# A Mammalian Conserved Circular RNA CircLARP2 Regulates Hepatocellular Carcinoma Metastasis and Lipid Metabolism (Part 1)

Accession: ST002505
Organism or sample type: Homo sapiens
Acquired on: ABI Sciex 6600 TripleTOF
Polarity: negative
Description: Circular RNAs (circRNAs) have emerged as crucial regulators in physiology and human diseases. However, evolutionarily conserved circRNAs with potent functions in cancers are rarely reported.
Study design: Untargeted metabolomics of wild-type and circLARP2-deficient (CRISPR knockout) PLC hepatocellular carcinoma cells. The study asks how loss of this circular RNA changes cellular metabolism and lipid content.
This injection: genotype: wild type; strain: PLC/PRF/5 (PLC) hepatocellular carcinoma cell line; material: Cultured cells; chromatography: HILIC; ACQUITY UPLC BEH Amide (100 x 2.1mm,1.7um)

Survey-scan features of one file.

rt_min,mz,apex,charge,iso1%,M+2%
0.02,223.026,1.1e3,-,-,-
0.05,219.174,1.5e3,-,-,-
0.06,227.205,1.2e3,-,-,-
0.06,220.149,2.2e3,-,-,-
0.08,122.030,1.1e3,-,-,-
0.09,283.261,1.8e3,-,-,-
0.10,248.971,3.1e3,-,-,-
0.11,199.169,2.9e3,-,-,-
0.13,255.232,3.8e3,-,-,-
0.13,265.146,2.6e3,-,-,-
0.16,250.145,1.9e3,-,-,-
0.19,255.236,3.3e3,-,-,-
0.19,283.265,2.0e3,-,-,-
0.19,239.126,1.3e3,-,-,-
0.20,213.185,1.3e3,-,-,-
0.20,196.011,1.3e3,-,-,-
0.20,183.138,2.7e3,-,-,-
0.21,143.108,5.0e3,-,-,-
0.21,117.929,1.7e3,-,-,-
0.23,172.958,1.4e3,-,-,-
0.23,239.124,1.2e3,-,-,-
0.23,231.943,2.0e3,-,-,-
0.23,180.036,3.7e3,-,-,-
0.23,213.056,2.7e3,1,17,-
0.26,129.093,1.6e3,-,-,-
0.26,227.202,1.5e3,-,-,-
0.26,94.980,2.1e3,-,-,-
0.27,149.026,1.1e3,-,-,-
0.28,138.019,3.0e3,-,-,-
0.28,231.945,2.7e3,-,-,-
0.28,196.013,1.2e3,-,-,-
0.28,232.923,1.1e3,-,-,-
0.28,119.946,1.3e3,-,-,-
0.28,172.956,1.2e3,-,-,-
0.29,166.050,1.2e3,-,-,-
0.29,220.146,2.0e3,-,-,-
0.29,239.129,1.3e3,-,-,-
0.29,129.093,1.5e3,-,-,-
0.29,122.033,1.1e3,-,-,-
0.31,664.065,1.0e4,1,34,-
0.31,283.265,1.9e3,-,-,-
0.31,172.142,1.2e3,-,-,-
0.32,680.088,1.5e3,-,-,-
0.32,670.061,1.5e3,-,-,-
0.32,219.174,1.3e3,1,14,-
0.33,100.945,7.9e3,-,-,-
0.33,664.076,6.1e3,-,-,-
0.33,235.099,2.6e3,-,-,-
0.33,316.016,2.5e3,-,-,-
0.33,199.171,2.4e3,1,16,-
0.33,221.084,2.4e3,-,-,-
0.33,82.954,2.4e3,-,-,-
0.34,179.998,5.4e3,-,-,-
0.34,283.113,5.0e3,-,-,-
0.34,344.935,3.2e3,-,-,-
0.34,435.101,1.8e3,-,-,-
0.34,129.090,1.6e3,-,-,-
0.34,329.142,1.1e3,-,-,-
0.35,321.208,8.9e3,-,-,-
0.35,143.902,4.0e3,-,-,-
0.35,459.293,3.6e3,-,-,-
0.35,201.022,2.7e3,-,-,-
0.35,148.026,2.4e3,-,-,-
0.35,166.013,1.2e3,-,-,-
0.36,378.156,5.1e3,-,-,-
0.36,365.235,3.6e3,-,-,-
0.36,197.020,3.4e3,-,-,-
0.36,335.221,2.8e3,-,-,-
0.36,369.047,1.9e3,-,-,-
0.36,107.050,1.8e3,-,-,-
0.36,158.126,1.3e3,-,-,-
0.37,213.149,8.6e3,-,-,-
0.37,337.054,8.0e3,1,24,-
0.37,172.991,6.5e3,-,-,-
0.37,553.284,4.9e3,-,-,-
0.37,203.002,4.0e3,-,-,-
0.37,550.282,2.4e3,-,-,-
0.37,217.017,2.3e3,-,-,-
0.37,409.262,2.3e3,-,-,-
0.37,268.065,2.2e3,-,-,-
0.37,581.325,2.1e3,-,-,-
0.37,555.289,1.6e3,-,-,-
0.37,547.308,1.4e3,-,-,-
0.37,257.140,1.2e3,-,-,-
0.37,93.034,1.2e3,-,-,-
0.37,497.295,1.2e3,-,-,-
0.38,183.004,9.2e3,-,-,-
0.38,367.220,3.8e3,-,-,-
0.38,186.047,3.6e3,-,-,-
0.38,248.972,2.9e3,-,-,-
0.38,558.268,2.3e3,-,-,-
0.38,423.280,1.9e3,-,-,-
0.38,395.247,1.8e3,-,-,-
0.39,337.049,6.5e3,1,29,-
0.39,481.300,3.1e3,1,44,-
0.39,254.070,2.2e3,-,-,-
0.39,437.259,2.1e3,-,-,-
0.41,469.284,8.4e3,1,25,-
0.41,424.174,5.6e3,-,-,-
0.41,410.161,5.6e3,-,-,-
0.41,447.088,5.4e3,-,-,-
0.41,407.184,3.8e3,-,-,-
0.41,342.197,3.5e3,-,-,-
0.41,273.042,2.7e3,-,-,-
0.41,263.129,2.2e3,-,-,-
0.41,613.323,1.3e3,-,-,-
0.41,627.340,1.3e3,-,-,-
0.41,226.014,1.2e3,-,-,-
0.42,250.146,6.1e3,-,-,-
0.42,213.965,6.0e3,-,-,-
0.42,249.149,3.4e3,-,-,-
0.42,185.155,2.2e3,-,-,-
0.42,338.142,2.2e3,-,-,-
0.42,315.137,1.7e3,-,-,-
0.42,687.377,1.6e3,-,-,-
0.42,411.158,1.5e3,-,-,-
0.43,646.350,4.9e3,-,-,-
0.43,397.156,2.2e3,-,-,-
0.43,369.124,2.1e3,-,-,-
0.43,152.036,2.0e3,-,-,-
0.43,939.635,1.8e3,-,-,-
0.43,281.142,1.6e3,-,-,-
0.43,416.046,1.5e3,-,-,-
0.43,915.601,1.1e3,-,-,-
0.44,818.492,9.4e3,1,44,-
0.44,700.481,2.4e3,-,-,-
0.44,134.894,2.0e3,-,-,-
0.44,581.348,1.8e3,-,-,-
0.44,735.457,1.8e3,-,-,-
0.45,153.021,6.8e3,-,-,-
0.45,68.786,6.6e3,-,-,-
0.45,226.979,6.6e3,-,-,-
0.45,671.268,5.8e3,-,-,-
0.45,290.896,4.3e3,-,-,-
0.45,112.637,4.2e3,-,-,-
0.45,384.936,3.4e3,-,-,-
0.45,212.910,2.0e3,-,-,-
0.46,283.109,5.8e3,-,-,-
0.46,508.280,5.6e3,-,-,-
0.46,221.798,3.6e3,-,-,-
0.46,696.318,2.8e3,-,-,-
0.46,178.878,2.6e3,-,-,-
0.46,569.243,2.6e3,-,-,-
0.46,212.879,2.5e3,-,-,-
0.46,224.802,2.2e3,-,-,-
0.46,197.962,2.0e3,-,-,-
0.46,170.947,1.4e3,-,-,-
0.47,153.024,8.0e3,-,-,-
0.47,223.798,6.4e3,-,-,-
0.47,245.923,5.4e3,-,-,-
0.47,573.328,5.0e3,-,-,-
0.47,233.157,4.1e3,-,-,-
0.47,269.966,3.6e3,-,-,-
0.47,820.498,3.2e3,-,-,-
0.47,655.425,2.8e3,-,-,-
0.47,443.249,2.8e3,-,-,-
0.47,157.870,2.6e3,-,-,-
0.47,673.268,2.2e3,-,-,-
0.47,242.012,1.3e3,-,-,-
0.47,169.980,1.3e3,-,-,-
0.48,580.339,6.8e3,-,-,-
0.48,223.029,6.5e3,-,-,-
0.48,136.863,5.9e3,-,-,-
0.48,132.049,4.6e3,-,-,-
0.48,247.922,4.0e3,-,-,-
0.48,123.900,2.6e3,-,-,-
0.48,437.245,2.4e3,-,-,-
0.48,563.335,2.4e3,-,-,-
0.48,125.901,2.2e3,-,-,-
0.48,118.905,1.9e3,-,-,-
0.48,271.963,1.8e3,-,-,-
0.48,268.927,1.6e3,-,-,-
0.48,146.907,1.2e3,-,-,-
0.48,194.989,1.2e3,-,-,-
0.49,543.296,7.3e3,-,-,-
0.49,397.230,4.5e3,-,-,-
0.49,573.485,2.3e3,-,-,-
0.49,599.501,1.3e3,-,-,-
0.49,354.207,1.2e3,-,-,-
0.49,602.303,1.2e3,-,-,-
0.49,422.230,1.1e3,-,-,-
0.51,534.491,8.8e3,-,-,-
0.51,198.004,4.9e3,-,-,-
0.51,366.270,4.6e3,-,-,-
0.51,100.933,4.1e3,-,-,-
0.51,282.380,3.9e3,-,-,-
0.51,319.229,3.5e3,-,-,-
0.51,396.226,2.9e3,-,-,-
0.51,188.985,2.4e3,-,-,-
0.51,152.037,2.2e3,-,-,-
0.52,227.129,7.4e3,-,-,-
0.52,66.960,6.8e3,-,-,-
0.52,96.959,5.6e3,-,-,-
0.52,114.936,5.0e3,-,-,-
0.52,653.305,2.9e3,-,-,-
0.52,391.292,2.9e3,-,-,-
0.52,129.092,1.1e3,-,-,-
0.53,207.012,9.8e3,-,-,-
0.53,589.522,5.6e3,-,-,-
0.53,312.296,5.2e3,-,-,-
0.54,79.957,8.5e3,-,-,-
0.54,213.186,7.3e3,-,-,-
0.54,447.134,6.2e3,-,-,-
0.54,138.018,5.7e3,-,-,-
0.54,301.216,5.7e3,-,-,-
0.54,269.216,5.1e3,-,-,-
0.54,299.258,4.9e3,-,-,-
0.54,164.020,4.8e3,-,-,-
0.54,116.072,4.3e3,-,-,-
0.54,265.011,3.9e3,-,-,-
0.54,183.140,3.9e3,-,-,-
0.54,110.958,3.9e3,-,-,-
0.54,95.953,2.7e3,-,-,-
0.54,304.236,2.7e3,-,-,-
0.54,211.133,1.7e3,-,-,-
0.55,185.153,8.1e3,-,-,-
0.55,556.268,4.7e3,-,-,-
0.55,222.157,2.7e3,-,-,-
0.55,172.142,2.1e3,-,-,-
0.57,220.151,3.9e3,-,-,-
0.57,798.598,3.8e3,-,-,-
0.57,864.584,3.4e3,1,78,-
0.57,803.591,3.4e3,-,-,-
0.57,826.580,2.9e3,-,-,-
0.57,664.420,2.4e3,-,-,-
0.58,768.555,1.0e4,-,-,-
0.58,726.548,8.2e3,1,45,-
0.58,763.515,7.4e3,-,-,-
0.58,702.542,6.6e3,1,44,-
0.58,760.527,6.0e3,-,-,-
0.58,805.581,6.0e3,-,-,-
0.58,842.590,5.7e3,-,-,-
0.58,752.557,5.7e3,-,-,-
0.58,778.561,4.3e3,-,-,-
0.58,731.552,3.8e3,-,-,-
0.58,758.569,3.3e3,-,-,-
0.58,753.547,1.9e3,-,-,-
0.59,724.526,9.0e3,1,38,-
0.59,804.592,7.3e3,-,-,-
0.59,690.508,5.9e3,-,-,-
0.59,698.518,4.4e3,-,-,-
0.59,672.498,4.0e3,-,-,-
0.59,779.564,3.8e3,-,-,-
0.59,849.598,3.4e3,-,-,-
0.59,806.574,3.1e3,-,-,-
0.60,510.289,1.2e3,-,-,-
0.61,143.107,6.5e3,-,-,-
0.61,831.504,1.2e3,-,-,-
0.61,827.517,1.2e3,-,-,-
0.62,365.120,8.6e3,-,-,-
0.62,287.142,5.6e3,-,-,-
0.62,736.524,5.5e3,1,75,-
0.62,888.630,2.6e3,-,-,-
0.62,188.112,2.2e3,-,-,-
0.62,554.283,2.2e3,-,-,-
0.62,914.656,1.3e3,-,-,-
0.63,552.277,9.2e3,-,-,-
0.63,685.533,6.3e3,-,-,-
0.63,528.278,5.7e3,1,33,-
0.63,831.625,5.2e3,-,-,-
0.63,733.547,3.7e3,-,-,-
0.63,659.517,3.7e3,-,-,-
0.63,301.157,2.2e3,-,-,-
0.63,616.475,1.5e3,-,-,-
0.63,555.285,1.3e3,-,-,-
0.63,874.659,1.2e3,-,-,-
0.64,63.993,4.8e3,-,-,-
0.64,507.280,2.4e3,-,-,-
0.64,530.286,2.1e3,-,-,-
0.64,281.103,1.9e3,-,-,-
0.65,506.293,5.1e3,-,-,-
0.65,280.233,2.6e3,-,-,-
0.65,207.012,1.8e3,-,-,-
0.65,273.125,1.6e3,-,-,-
0.65,957.802,1.2e3,-,-,-
0.65,62.373,1.1e3,-,-,-
0.67,181.036,5.6e3,-,-,-
0.67,146.964,4.5e3,-,-,-
0.67,269.249,4.2e3,-,-,-
0.67,242.217,3.3e3,-,-,-
0.67,533.452,3.0e3,-,-,-
0.67,365.265,2.9e3,-,-,-
0.67,116.074,2.5e3,-,-,-
0.67,267.231,2.0e3,-,-,-
0.67,311.295,1.9e3,-,-,-
0.67,132.046,1.7e3,-,-,-
0.67,254.436,1.6e3,-,-,-
0.68,265.012,6.7e3,-,-,-
0.68,340.208,4.0e3,-,-,-
0.68,171.009,2.3e3,-,-,-
0.68,242.173,1.5e3,-,-,-
0.68,465.306,1.4e3,-,-,-
0.68,566.356,1.4e3,-,-,-
0.68,332.075,1.2e3,-,-,-
0.69,265.008,4.9e3,-,-,-
0.69,393.278,4.7e3,-,-,-
0.69,213.185,3.3e3,-,-,-
0.69,155.062,2.5e3,-,-,-
0.69,84.950,1.9e3,-,-,-
0.69,225.188,1.8e3,-,-,-
0.70,265.149,5.9e3,-,-,-
0.70,146.966,5.0e3,-,-,-
0.70,339.201,4.5e3,-,-,-
0.70,766.538,2.4e3,-,-,-
0.70,134.864,2.4e3,-,-,-
0.70,132.867,1.9e3,-,-,-
0.70,386.238,1.7e3,-,-,-
0.70,360.221,1.4e3,-,-,-
0.70,295.228,1.3e3,-,-,-
0.70,273.130,1.2e3,-,-,-
0.71,388.252,9.5e3,-,-,-
0.71,195.139,8.2e3,1,14,-
0.71,135.970,3.5e3,-,-,-
0.71,183.138,3.5e3,-,-,-
0.71,390.293,3.0e3,-,-,-
0.71,407.275,2.4e3,1,38,37
0.71,171.012,2.3e3,-,-,-
0.71,185.027,2.0e3,-,-,-
0.71,146.027,1.5e3,-,-,-
0.71,223.027,1.4e3,-,-,-
0.71,491.357,1.2e3,-,-,-
0.72,185.156,7.0e3,-,-,-
0.72,248.971,3.2e3,-,-,-
0.72,285.269,2.9e3,-,-,-
0.72,297.242,2.1e3,-,-,-
0.72,250.143,1.7e3,-,-,-
0.72,166.051,1.4e3,-,-,-
0.72,277.217,1.3e3,-,-,-
0.72,137.025,1.2e3,-,-,-
0.73,352.218,3.8e3,-,-,-
0.73,138.019,3.5e3,-,-,-
0.73,263.021,2.5e3,-,-,-
0.73,269.214,1.7e3,-,-,-
0.73,62.985,1.6e3,-,-,-
0.73,232.028,1.4e3,-,-,-
0.73,144.109,1.4e3,-,-,-
0.73,334.206,1.3e3,-,-,-
0.74,159.065,4.3e3,-,-,-
0.74,515.427,3.9e3,1,41,-
0.74,415.322,3.5e3,-,-,-
0.74,95.952,3.3e3,-,-,-
0.74,463.371,1.6e3,-,-,-
0.74,487.397,1.5e3,-,-,-
0.74,132.870,1.3e3,-,-,-
0.74,145.049,1.2e3,-,-,-
0.75,515.434,3.2e3,-,-,-
0.75,716.530,3.2e3,-,-,-
0.75,183.005,1.3e3,-,-,-
0.76,239.126,9.8e3,1,19,-
0.76,435.342,3.9e3,-,-,-
0.76,156.639,3.1e3,-,-,-
0.76,257.243,2.2e3,-,-,-
0.76,299.259,1.7e3,-,-,-
0.76,169.124,1.1e3,-,-,-
0.78,309.171,6.1e3,1,18,-
0.78,325.185,2.3e3,-,-,-
0.78,188.108,1.8e3,-,-,-
0.78,242.098,1.7e3,-,-,-
0.78,215.082,1.5e3,-,-,-
0.78,80.965,1.4e3,-,-,-
0.78,327.232,1.3e3,-,-,-
0.79,144.045,4.1e3,-,-,-
0.79,223.031,1.2e3,-,-,-
0.80,233.154,3.1e3,-,-,-
0.80,323.223,1.8e3,-,-,-
0.81,185.154,3.4e3,-,-,-
0.81,433.336,2.1e3,-,-,-
0.81,761.585,1.6e3,-,-,-
0.82,294.178,3.1e3,-,-,-
0.82,433.329,2.4e3,1,35,-
0.82,793.532,1.2e3,-,-,-
0.83,269.210,1.3e3,-,-,-
0.83,225.111,1.2e3,-,-,-
0.83,352.031,1.2e3,-,-,-
0.83,771.578,1.1e3,-,-,-
0.83,791.567,1.1e3,-,-,-
0.84,773.538,4.9e3,1,55,-
0.84,214.033,3.1e3,-,-,-
0.84,374.245,2.1e3,-,-,-
0.84,393.276,1.8e3,-,-,-
0.84,180.067,1.2e3,-,-,-
0.84,95.023,1.2e3,-,-,-
0.84,822.568,1.1e3,-,-,-
0.85,819.524,2.0e3,-,-,-
0.85,819.594,1.9e3,-,-,-
0.85,199.133,1.5e3,-,-,-
0.85,155.107,1.5e3,-,-,-
0.85,165.058,1.3e3,-,-,-
0.87,250.143,1.8e3,-,-,-
0.87,438.027,1.6e3,-,-,-
0.87,211.134,1.1e3,-,-,-
0.89,211.058,2.7e3,-,-,-
0.89,745.556,2.4e3,-,-,-
0.89,171.100,1.1e3,-,-,-
0.90,352.039,1.3e3,-,-,-
0.91,183.139,2.3e3,-,-,-
0.91,85.029,1.4e3,-,-,-
0.91,209.156,1.3e3,-,-,-
0.92,819.587,2.0e3,-,-,-
0.92,418.324,1.7e3,-,-,-
